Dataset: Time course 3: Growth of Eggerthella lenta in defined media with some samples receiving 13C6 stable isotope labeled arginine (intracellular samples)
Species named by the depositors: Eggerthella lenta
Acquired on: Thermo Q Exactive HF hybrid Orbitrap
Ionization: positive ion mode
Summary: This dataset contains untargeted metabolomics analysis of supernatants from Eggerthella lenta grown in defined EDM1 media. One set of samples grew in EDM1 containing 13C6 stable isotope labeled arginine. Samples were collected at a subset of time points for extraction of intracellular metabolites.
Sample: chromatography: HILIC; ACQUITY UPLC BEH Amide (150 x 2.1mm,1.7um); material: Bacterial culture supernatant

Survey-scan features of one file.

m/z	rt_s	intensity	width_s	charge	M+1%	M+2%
165.1138	306	5.5e4	62	-	-	-
462.1467	306	3.6e4	14	-	-	-
137.9985	306	3.6e4	4	-	-	-
184.5400	307	7.6e4	17	-	-	-
93.0739	307	7.4e4	12	-	-	-
89.0598	307	7.0e4	86	-	-	-
112.0758	307	5.0e4	35	-	-	-
218.0911	307	4.8e4	34	-	-	-
320.8840	307	3.5e4	5	-	-	-
179.0643	307	3.4e4	9	-	-	-
438.3792	307	3.2e4	3	-	-	-
157.0973	307	3.1e4	9	-	-	-
106.0499	307	2.9e4	12	-	-	-
241.2281	308	5.4e4	5	-	-	-
141.9702	308	5.4e4	17	-	-	-
226.1922	308	5.2e4	8	-	-	-
196.1880	308	4.9e4	5	-	-	-
154.1229	308	4.5e4	4	-	-	-
100.5099	308	4.5e4	6	-	-	-
144.1133	308	3.8e4	3	-	-	-
183.0023	308	3.7e4	7	-	-	-
119.0713	308	3.5e4	11	-	-	-
157.0195	308	3.1e4	4	-	-	-
146.0273	308	2.9e4	5	-	-	-
72.0445	308	2.6e4	8	-	-	-
233.1220	308	6.2e4	27	-	-	-
184.1336	308	3.1e4	7	-	-	-
158.0242	309	1.4e5	15	-	-	-
182.9977	309	6.1e4	5	-	-	-
223.0544	309	5.7e4	38	-	-	-
140.9665	309	5.4e4	11	-	-	-
99.9688	309	2.6e4	4	-	-	-
196.1560	309	1.0e5	4	-	-	-
98.0137	309	7.9e4	31	-	-	-
195.1234	309	7.3e4	10	-	-	-
639.5652	309	6.2e4	6	-	-	-
182.9402	309	5.1e4	29	-	-	-
206.0668	309	3.2e4	3	-	-	-
140.9918	309	3.1e4	29	-	-	-
60.0576	310	9.7e4	5	-	-	-
